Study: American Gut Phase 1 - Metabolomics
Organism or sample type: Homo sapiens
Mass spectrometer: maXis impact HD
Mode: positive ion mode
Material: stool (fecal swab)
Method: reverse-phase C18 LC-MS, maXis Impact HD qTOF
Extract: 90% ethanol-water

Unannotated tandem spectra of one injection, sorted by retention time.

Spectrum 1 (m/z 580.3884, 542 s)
89.0581 310, 95.0850 258, 98.9832 602, 117.0898 343, 227.2022 776, 255.2324 971, 273.1580 199, 577.9099 473,
578.4135 299, 580.3896 10000

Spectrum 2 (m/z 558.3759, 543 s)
87.0434 769, 123.0883 865, 124.0867 10000, 125.0915 1688, 126.0667 983, 227.2014 1742, 537.5051 705, 555.4017 919,
556.3718 759, 558.3759 8003

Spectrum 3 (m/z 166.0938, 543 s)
84.0448 1498, 124.0872 7588, 125.0729 934, 125.0889 1014, 166.0973 10000

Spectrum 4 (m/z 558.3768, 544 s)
124.0867 3765, 125.0824 405, 126.0655 702, 204.1391 262, 227.1986 898, 255.2289 470, 256.2428 315, 556.3842 339,
556.4437 256, 558.3770 10000

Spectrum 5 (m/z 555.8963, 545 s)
119.0829 997, 123.0889 898, 124.0877 10000, 125.0902 1471, 192.0235 1072, 227.2050 1595, 255.2292 1846, 313.0247 997,
554.3600 1147, 555.8917 972

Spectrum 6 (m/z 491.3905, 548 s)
98.9833 7788, 108.0500 704, 183.0804 1482, 211.1089 905, 223.1214 804, 237.1312 880, 267.1717 1181, 435.3519 1055,
489.3471 955, 491.3941 10000

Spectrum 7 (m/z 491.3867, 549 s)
98.9839 10000, 133.0857 946, 185.0968 973, 227.2017 1000, 237.2172 1027, 267.1743 1351, 435.3636 1838, 488.3577 1892,
489.3288 1162, 491.3937 2947

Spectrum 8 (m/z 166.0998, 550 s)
109.0368 312, 124.0880 7231, 125.0789 468, 148.0833 534, 166.0973 10000

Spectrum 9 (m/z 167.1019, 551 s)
84.0458 1217, 107.0651 609, 123.0596 512, 123.0906 636, 124.0874 10000, 125.0745 1577, 150.0697 830, 167.0987 3042

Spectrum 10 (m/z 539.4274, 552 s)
100.0849 860, 101.0702 2162, 199.9051 1229, 282.2800 5063, 283.2724 1254, 299.3050 3342, 366.8911 762, 536.4828 811,
537.5369 2605, 539.4293 10000

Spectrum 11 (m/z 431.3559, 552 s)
83.0501 542, 98.9837 10000, 117.0004 525, 121.0994 944, 167.0657 1119, 181.0816 577, 421.8019 559, 429.2614 559,
429.3155 857, 429.3931 787

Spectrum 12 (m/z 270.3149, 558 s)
148.0898 712, 156.0092 557, 202.1026 681, 212.1246 1053, 231.1277 898, 270.3174 10000

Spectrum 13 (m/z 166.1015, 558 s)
83.0612 872, 84.0461 729, 124.0863 10000, 125.0720 859, 125.0866 1081

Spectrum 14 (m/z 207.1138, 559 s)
124.0539 1072, 124.0900 1546, 125.0734 1041, 148.0855 4669, 150.1037 978, 161.0924 726, 164.1033 1231, 165.0828 1072,
165.1128 10000, 166.0998 3312

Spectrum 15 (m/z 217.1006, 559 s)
80.9467 491, 124.0933 1041, 135.0654 665, 162.0680 520, 163.1153 462, 175.1197 1473, 217.1040 10000

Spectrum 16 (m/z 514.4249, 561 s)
79.0541 728, 156.0809 869, 202.1216 845, 264.3049 728, 265.2684 728, 457.3452 728, 469.3178 1244, 511.3565 939,
511.3985 798, 514.4208 10000

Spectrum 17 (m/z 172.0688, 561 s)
85.0335 453, 85.0786 544, 87.0157 499, 130.0607 10000, 131.0613 544

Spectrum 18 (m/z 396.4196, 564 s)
151.0081 478, 175.1168 496, 187.1495 404, 200.2056 1048, 208.9118 460, 254.0513 423, 337.1835 368, 353.2348 386,
394.2092 809, 396.4225 10000

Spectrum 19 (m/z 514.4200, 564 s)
145.1342 755, 207.0881 729, 245.9930 964, 270.2866 964, 315.3090 729, 344.1167 886, 435.3556 807, 449.0822 859,
512.5050 1381, 514.4207 10000

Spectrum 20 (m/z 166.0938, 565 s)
83.0600 787, 124.0876 10000, 125.0734 666, 148.0870 492

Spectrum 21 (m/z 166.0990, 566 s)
83.0591 425, 84.0428 425, 124.0872 9785, 125.0726 721, 166.0987 10000

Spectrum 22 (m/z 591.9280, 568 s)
183.1683 2169, 227.2047 4233, 255.2299 3967, 283.2617 5820, 284.2660 2222, 351.2319 1958, 588.5515 4497, 589.3946 4285,
589.4491 4126, 591.9252 10000

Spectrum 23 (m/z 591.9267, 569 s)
227.2076 6914, 233.1694 4119, 283.2674 10000, 310.3063 4339, 588.4137 4632, 588.5177 5661, 588.5492 7426, 589.4300 5957,
589.5540 7426, 589.7305 3897

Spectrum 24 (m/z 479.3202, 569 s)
98.9838 6050, 107.9565 831, 142.9578 961, 201.1332 1039, 267.1852 831, 299.8541 805, 311.3003 701, 435.2679 649,
435.3623 649, 479.3259 10000

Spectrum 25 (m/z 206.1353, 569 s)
124.0872 1309, 125.0683 610, 148.0853 6104, 148.1122 552, 149.1089 610, 162.1011 756, 165.1137 10000, 166.0959 3923,
177.1089 640, 188.0768 814

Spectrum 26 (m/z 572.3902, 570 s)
137.1329 1010, 255.2356 1531, 315.1962 1433, 530.9222 977, 569.1323 977, 569.2846 1010, 569.4470 1042, 570.3133 977,
570.4534 912, 572.3896 10000

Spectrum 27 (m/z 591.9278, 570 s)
227.1957 3750, 245.9982 3083, 283.2588 9502, 310.3120 6416, 501.1381 3000, 567.3282 3584, 588.5532 3916, 589.3549 7417,
589.3989 10000, 589.5571 4084

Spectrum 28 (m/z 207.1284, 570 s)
124.0852 1210, 148.0862 3540, 149.0793 797, 150.0658 1770, 164.1114 767, 165.0843 1298, 165.1140 6753, 166.0974 1918,
178.0623 944, 207.1251 10000

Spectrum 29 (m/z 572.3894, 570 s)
95.0808 249, 140.0815 257, 227.1976 731, 283.2650 521, 569.2278 288, 569.3206 303, 569.4139 334, 570.3872 505,
570.4550 303, 572.3887 10000

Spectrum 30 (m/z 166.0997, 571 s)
83.0591 543, 124.0870 8638, 125.0855 558, 148.0893 1422, 150.0642 681, 166.0981 10000

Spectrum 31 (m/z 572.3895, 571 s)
227.1982 912, 283.2583 430, 552.5253 441, 569.3187 430, 569.3890 410, 569.4693 646, 570.2952 399, 570.4154 840,
570.4785 492, 572.3923 10000

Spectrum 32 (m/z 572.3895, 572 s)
166.0633 636, 227.2023 934, 552.5355 487, 569.4222 501, 569.6028 487, 570.4240 758, 570.4557 541, 570.5472 1461,
570.7250 609, 572.3892 10000

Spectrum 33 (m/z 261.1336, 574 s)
90.9745 520, 124.0682 336, 126.0313 459, 137.0979 321, 161.1047 291, 189.0918 260, 190.0649 321, 205.2031 352,
219.1447 413, 261.1316 10000

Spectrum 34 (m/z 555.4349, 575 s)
124.0868 3584, 140.0656 983, 151.8536 1676, 264.2658 1879, 270.2949 1272, 282.2828 2081, 313.2974 925, 538.5298 1156,
553.3658 1041, 555.4398 10000

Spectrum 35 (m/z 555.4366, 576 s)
133.0892 693, 263.7384 671, 282.2928 806, 336.1423 693, 475.2691 716, 535.5168 716, 536.5059 739, 553.2686 739,
553.3008 739, 555.4394 10000

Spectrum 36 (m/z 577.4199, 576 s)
119.0871 968, 156.1004 968, 305.2986 936, 391.7119 1032, 457.0139 1322, 493.9907 1194, 573.8792 1064, 574.3176 1097,
575.4001 6709, 577.4156 10000

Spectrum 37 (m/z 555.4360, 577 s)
87.0418 756, 101.1024 734, 125.0729 1317, 125.0887 1037, 264.2709 1231, 371.1126 1037, 552.3613 670, 553.2819 1058,
553.3484 1037, 555.4414 10000

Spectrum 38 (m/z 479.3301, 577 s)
83.0429 1721, 98.9837 10000, 124.9410 3442, 126.9378 2044, 163.1470 1721, 184.8752 1344, 253.1049 1721, 311.1850 1452,
311.2884 1452, 477.2467 1560

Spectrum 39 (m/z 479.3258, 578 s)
98.9829 4426, 177.1184 710, 226.1541 583, 279.2321 583, 311.1332 1403, 435.3633 729, 436.3691 692, 460.4161 583,
477.2374 583, 479.3223 10000

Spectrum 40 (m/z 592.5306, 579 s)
80.9466 1108, 141.0878 977, 258.0082 847, 310.3061 1433, 457.4038 1042, 586.5675 1238, 590.1656 1042, 590.4057 1205,
590.4800 1075, 592.5234 10000

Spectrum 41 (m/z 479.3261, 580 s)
98.9850 2084, 107.9661 634, 124.9343 1150, 140.9768 667, 180.0864 467, 227.2141 767, 307.2561 450, 312.1321 567,
477.2231 733, 479.3238 10000

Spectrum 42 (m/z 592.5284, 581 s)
253.1495 687, 298.0630 646, 427.8016 707, 589.3501 848, 589.4117 1354, 589.4745 930, 589.5528 970, 590.4737 768,
590.5781 1273, 592.5231 10000

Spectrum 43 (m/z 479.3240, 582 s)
98.9849 1057, 100.9882 352, 124.9390 230, 227.2077 216, 311.1367 1086, 398.9348 201, 435.3610 288, 477.2245 237,
477.3075 288, 479.3251 10000

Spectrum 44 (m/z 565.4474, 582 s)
282.2872 969, 283.2694 1174, 284.8250 1071, 310.3131 995, 311.3227 969, 552.5286 1021, 562.3411 1735, 563.3585 1863,
563.3929 1505, 565.4479 10000

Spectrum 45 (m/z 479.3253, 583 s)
98.9847 1611, 124.9379 698, 168.0388 456, 309.1719 326, 311.1380 1071, 391.1903 335, 417.2085 298, 419.2388 345,
435.3671 624, 479.3256 10000

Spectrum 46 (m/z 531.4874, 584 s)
159.1161 444, 226.9554 458, 258.0031 416, 331.1451 444, 397.8760 430, 528.4006 527, 529.3715 957, 529.4139 444,
529.5277 444, 531.4891 10000

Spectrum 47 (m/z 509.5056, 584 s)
253.2652 2446, 254.2465 6411, 282.2766 10000, 283.2780 2074, 299.3045 1250, 300.3094 1064, 310.3132 984, 507.3219 1277,
507.3647 1037, 509.5107 7236

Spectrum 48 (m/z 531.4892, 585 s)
85.0679 421, 90.9777 496, 101.0740 1156, 242.2486 571, 333.0155 390, 477.3230 450, 487.8207 496, 528.3973 766,
528.5433 555, 531.4829 10000

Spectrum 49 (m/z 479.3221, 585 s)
80.9506 673, 87.0435 306, 98.9858 1641, 124.1210 355, 124.9348 746, 208.1345 392, 311.1318 685, 435.3647 514,
477.4597 404, 479.3239 10000

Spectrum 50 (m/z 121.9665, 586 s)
121.0873 2778, 121.9632 2556, 122.0717 8779, 122.0973 10000

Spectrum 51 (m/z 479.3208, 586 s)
80.9725 286, 98.9854 1146, 124.9372 458, 243.9558 198, 267.1695 365, 268.1707 182, 281.9724 188, 311.1333 365,
399.0064 182, 479.3247 10000

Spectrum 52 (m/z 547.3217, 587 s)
124.9402 1024, 414.0044 829, 473.2408 805, 479.3260 10000, 480.3232 2390, 483.0128 683, 544.3903 927, 545.3381 829,
545.3810 756, 545.5583 781

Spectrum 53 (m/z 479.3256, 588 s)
98.9841 1077, 124.9386 383, 147.0030 253, 219.9994 260, 267.1832 246, 311.1329 542, 435.3645 275, 476.3606 282,
477.2802 405, 479.3217 10000

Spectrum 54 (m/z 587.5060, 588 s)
173.1280 814, 207.1417 814, 341.2423 1018, 523.4292 942, 543.3531 1501, 558.0215 1043, 584.0881 1399, 584.6332 865,
585.4114 1145, 587.5047 10000

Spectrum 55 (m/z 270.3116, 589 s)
85.0998 624, 170.0603 252, 184.8920 306, 187.0926 219, 190.0958 208, 226.1789 219, 226.2549 230, 230.1384 711,
243.1766 219, 270.3156 10000

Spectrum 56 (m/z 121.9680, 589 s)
101.9371 4825, 121.9694 10000

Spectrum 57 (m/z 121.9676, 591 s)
95.0611 1970, 113.0287 1678, 121.9661 10000

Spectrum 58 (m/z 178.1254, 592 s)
91.0567 399, 113.0707 357, 119.0487 3215, 136.0882 546, 137.0849 441, 151.0964 672, 164.1194 504, 178.1245 10000

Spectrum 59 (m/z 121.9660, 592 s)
82.0642 4023, 103.9580 2683, 121.9648 10000

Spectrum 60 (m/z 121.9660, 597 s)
121.0574 2329, 121.0764 1278, 121.9687 10000, 122.0693 6162, 122.0968 3699
